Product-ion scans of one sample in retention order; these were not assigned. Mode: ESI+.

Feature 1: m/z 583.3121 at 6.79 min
445.2792 <0.09>
342.3094 <0.06>
341.3031 <0.45>
320.1434 <0.07>
317.0618 <0.10>
258.2865 <0.06>
258.1100 <0.06>
249.2590 <0.06>
155.0098 <1.00>
123.1168 <0.10>
111.1167 <0.06>
109.1054 <0.06>
109.0278 <0.11>
98.9834 <0.11>

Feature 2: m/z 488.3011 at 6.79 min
447.2844 <0.21>
445.2627 <0.60>
429.2612 <0.19>
422.8021 <0.36>
365.3040 <0.33>
319.7997 <0.20>
318.3138 <0.35>
246.9933 <0.18>
239.0905 <0.18>
195.0008 <0.21>
176.9929 <1.00>
165.1665 <0.18>
123.1175 <0.38>
111.0831 <0.21>

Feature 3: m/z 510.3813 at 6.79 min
508.3304 <0.11>
507.3270 <0.13>
440.8187 <0.09>
427.8111 <0.09>
422.8077 <0.12>
407.8100 <0.08>
367.3138 <0.09>
270.2823 <0.09>
240.1000 <0.08>
185.0764 <0.09>
184.0724 <0.53>
124.9983 <0.20>
105.1119 <0.08>
104.1069 <1.00>

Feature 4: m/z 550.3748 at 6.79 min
504.3896 <0.06>
367.3256 <0.07>
342.3030 <0.06>
282.3196 <0.06>
273.3010 <0.06>
238.0402 <0.06>
184.1446 <0.05>
184.0726 <1.00>
183.1476 <0.06>
176.9959 <0.05>
146.9791 <0.05>
130.0948 <0.06>
120.9647 <0.05>
104.1060 <0.31>

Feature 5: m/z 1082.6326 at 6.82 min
779.4136 <0.05>
758.2710 <0.05>
505.3263 <0.05>
504.2980 <0.09>
486.2787 <0.05>
484.3194 <0.09>
483.3281 <0.29>
482.3198 <1.00>
464.3113 <0.14>
342.3058 <0.14>
341.3050 <0.18>
216.0591 <0.06>
163.0550 <0.05>
151.1472 <0.07>

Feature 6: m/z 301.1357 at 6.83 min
228.9763 <0.26>
216.9808 <0.09>
214.9384 <0.07>
213.9783 <0.13>
210.9649 <0.23>
208.1284 <0.07>
192.9549 <0.17>
190.9633 <0.42>
184.0368 <0.09>
172.9503 <0.54>
162.9485 <0.08>
154.9409 <0.67>
136.9304 <1.00>
118.9202 <0.20>

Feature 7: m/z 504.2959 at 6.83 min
463.2695 <0.06>
462.2668 <0.21>
461.2606 <1.00>
444.2541 <0.07>
443.2518 <0.12>
381.3012 <0.06>
363.2899 <0.07>
342.3050 <0.07>
341.3051 <0.37>
195.0018 <0.18>
184.0696 <0.06>
164.0086 <0.07>
145.9964 <0.07>
120.9672 <0.19>

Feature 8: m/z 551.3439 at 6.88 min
490.2836 <0.06>
489.2796 <0.06>
473.2986 <0.05>
368.3523 <0.06>
341.3078 <0.06>
301.1326 <0.11>
272.2890 <0.07>
271.3260 <0.05>
270.3139 <0.09>
258.1089 <0.09>
184.0729 <1.00>
149.0238 <0.10>
105.1094 <0.09>
104.1070 <0.18>

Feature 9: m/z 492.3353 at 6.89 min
492.3305 <0.11>
447.2746 <0.18>
418.3061 <0.14>
392.2184 <0.07>
342.2383 <0.07>
339.3447 <0.15>
338.3395 <0.28>
322.3283 <0.14>
321.3330 <0.31>
320.3296 <1.00>
215.0874 <0.07>
175.1563 <0.08>
167.0424 <0.07>
155.0104 <0.07>

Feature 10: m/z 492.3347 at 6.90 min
446.2797 <0.08>
418.3062 <0.12>
338.3401 <0.29>
331.9912 <0.08>
321.3339 <0.35>
320.3312 <1.00>
320.2681 <0.08>
318.3128 <0.12>
252.0955 <0.08>
213.1000 <0.08>
155.0116 <0.20>
146.0694 <0.08>
112.1229 <0.09>
95.0826 <0.09>

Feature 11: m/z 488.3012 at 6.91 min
447.2849 <0.27>
446.2691 <0.29>
445.2661 <1.00>
422.8036 <0.31>
365.2973 <0.21>
338.3367 <0.21>
320.3273 <0.47>
301.1465 <0.21>
218.0217 <0.18>
195.0033 <0.30>
177.9924 <0.18>
176.9932 <0.51>
145.9781 <0.19>
102.0920 <0.20>

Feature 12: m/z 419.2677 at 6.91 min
373.2722 <0.74>
343.2432 <0.65>
311.1430 <0.67>
302.6962 <0.64>
293.1370 <0.86>
258.9542 <0.69>
229.1580 <0.82>
194.1467 <0.71>
190.0105 <0.77>
184.0731 <0.84>
137.0432 <0.72>
119.0851 <1.00>
105.0707 <0.95>
104.1089 <0.65>

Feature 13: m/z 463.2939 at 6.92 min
392.2868 <0.08>
312.3253 <0.23>
295.3129 <0.06>
294.3158 <1.00>
155.0107 <0.10>
98.9837 <0.03>

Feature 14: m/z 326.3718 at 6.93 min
257.1495 <0.09>
187.2254 <0.17>
186.2210 <1.00>
184.2023 <0.21>
167.0475 <0.10>
163.0474 <0.08>
135.0234 <0.08>
132.9589 <0.08>
130.0336 <0.08>
127.1477 <0.09>
121.1022 <0.10>
119.0867 <0.08>
117.0685 <0.08>
97.0391 <0.08>

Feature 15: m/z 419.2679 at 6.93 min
340.9411 <0.43>
333.1697 <0.53>
293.1463 <0.33>
276.9005 <0.52>
232.0990 <0.36>
225.1187 <0.36>
200.0138 <0.33>
196.1103 <0.38>
171.0649 <0.50>
142.0886 <0.42>
138.9679 <0.40>
136.9362 <0.37>
129.0914 <1.00>
113.0597 <0.34>

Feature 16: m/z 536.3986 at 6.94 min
536.3953 <0.27>
494.1743 <0.12>
474.3021 <0.14>
427.7946 <0.13>
422.8018 <0.12>
301.2243 <0.15>
258.2748 <0.24>
240.0940 <0.13>
184.0731 <0.39>
151.0348 <0.16>
149.0239 <0.24>
125.0016 <0.24>
104.1063 <1.00>
98.9839 <0.12>

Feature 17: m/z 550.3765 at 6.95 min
550.3822 <0.09>
368.3281 <0.05>
367.3222 <0.06>
344.1683 <0.03>
271.1341 <0.03>
270.3169 <0.03>
195.2147 <0.03>
193.1312 <0.03>
185.0805 <0.04>
184.0732 <1.00>
149.0231 <0.04>
121.0633 <0.04>
106.1147 <0.04>
104.1064 <0.23>

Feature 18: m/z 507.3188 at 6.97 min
507.3253 <0.99>
491.2790 <0.08>
485.8081 <0.25>
449.2342 <0.10>
447.2879 <0.08>
422.8121 <0.13>
367.3223 <0.26>
338.3357 <0.08>
338.3052 <0.11>
337.3745 <0.08>
302.2362 <0.08>
184.0724 <0.20>
124.9976 <0.08>
104.1062 <1.00>

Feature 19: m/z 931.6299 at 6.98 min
482.3254 <0.07>
479.2953 <0.06>
470.4489 <0.07>
468.3396 <0.17>
467.3264 <0.28>
466.9868 <0.06>
466.4049 <0.06>
466.3270 <1.00>
448.3152 <0.07>
304.1508 <0.08>
251.1650 <0.07>
250.2646 <0.08>
198.0494 <0.08>
104.1069 <0.06>

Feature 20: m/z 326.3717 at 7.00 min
324.7948 <0.03>
187.2248 <0.23>
186.2215 <1.00>
184.2042 <0.16>

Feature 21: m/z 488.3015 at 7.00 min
447.2729 <0.15>
446.2690 <0.39>
445.2686 <1.00>
440.8151 <0.12>
423.8038 <0.11>
366.2983 <0.13>
320.3280 <0.13>
312.3233 <0.12>
228.9796 <0.12>
210.9720 <0.16>
195.0014 <0.19>
176.9917 <0.81>
145.9973 <0.13>
120.9665 <0.40>

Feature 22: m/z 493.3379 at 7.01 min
418.3118 <0.10>
339.3405 <0.18>
338.3413 <0.53>
321.3347 <0.20>
320.3326 <1.00>
294.3142 <0.16>
251.2596 <0.10>
215.9598 <0.10>
207.2085 <0.11>
155.0103 <0.28>
154.9871 <0.11>
124.0858 <0.12>
116.0711 <0.11>
98.9840 <0.22>

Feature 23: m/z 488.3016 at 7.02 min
479.2406 <0.14>
461.2342 <0.12>
446.2692 <0.27>
445.2665 <0.76>
427.2564 <0.15>
423.8070 <0.10>
422.8015 <0.10>
320.3335 <0.09>
220.0403 <0.09>
195.0009 <0.13>
176.9926 <1.00>
145.9964 <0.36>
136.9321 <0.13>
120.9640 <0.11>

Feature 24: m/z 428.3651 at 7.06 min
411.1412 <0.08>
328.1907 <0.10>
312.2942 <0.24>
311.3485 <0.10>
311.2934 <1.00>
297.3029 <0.08>
295.1846 <0.10>
242.2119 <0.09>
189.1124 <0.09>
174.0920 <0.09>
161.1285 <0.08>
107.0877 <0.10>
104.1067 <0.09>
97.1037 <0.10>

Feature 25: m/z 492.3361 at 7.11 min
492.3381 <0.06>
474.3380 <0.05>
419.3096 <0.04>
418.3032 <0.13>
340.3461 <0.05>
339.3438 <0.08>
338.3417 <0.37>
321.3334 <0.40>
320.3303 <1.00>
155.0085 <0.15>
142.0242 <0.06>
107.0852 <0.04>
98.9835 <0.05>

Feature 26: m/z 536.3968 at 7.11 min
536.4044 <0.26>
379.9941 <0.04>
365.2321 <0.04>
362.3440 <0.05>
343.2286 <0.04>
342.3120 <0.05>
270.1170 <0.05>
251.1620 <0.05>
184.0734 <0.73>
166.0981 <0.05>
153.0107 <0.06>
124.9992 <0.11>
105.1129 <0.08>
104.1064 <1.00>

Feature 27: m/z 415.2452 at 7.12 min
393.2194 <0.45>
392.2043 <0.46>
376.1707 <0.71>
344.7423 <0.79>
332.0783 <0.44>
282.2795 <0.71>
259.1719 <0.47>
217.1302 <0.51>
191.1030 <0.42>
189.1619 <0.46>
189.0915 <1.00>
174.0914 <0.51>
142.0264 <0.68>
124.0238 <0.48>

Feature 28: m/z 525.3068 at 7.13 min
422.8023 <0.15>
354.3056 <0.14>
353.3021 <1.00>
341.3042 <0.13>
312.2595 <0.11>
303.1877 <0.13>
287.3182 <0.11>
184.0725 <0.25>
173.0261 <0.11>
155.0126 <0.22>
135.0881 <0.13>
120.0831 <0.13>
111.1230 <0.11>
104.1076 <0.24>

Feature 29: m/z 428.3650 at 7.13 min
370.2996 <0.31>
369.3003 <1.00>
315.7016 <0.34>
311.2974 <0.48>
295.0825 <0.34>
288.1695 <0.31>
285.2909 <0.33>
226.0714 <0.37>
175.0971 <0.33>
174.0896 <0.31>
156.0534 <0.31>
144.1004 <0.63>
118.0697 <0.36>
95.0845 <0.48>

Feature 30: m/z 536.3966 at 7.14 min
534.3891 <0.07>
475.2458 <0.12>
405.8172 <0.07>
240.0987 <0.08>
195.0074 <0.07>
185.0814 <0.09>
184.0734 <0.81>
181.0309 <0.08>
167.9869 <0.07>
149.0283 <0.06>
111.1168 <0.07>
106.1148 <0.07>
105.1070 <0.16>
104.1066 <1.00>

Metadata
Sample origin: Homo sapiens
Mass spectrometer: maXis
Sample: clinical group: cystic fibrosis; material: sputum; method: maXis qTOF, positive mode; extract: ethyl acetate then methanol
Project: 4y longitudinal
Keywords: cystic fibrosis, sputum
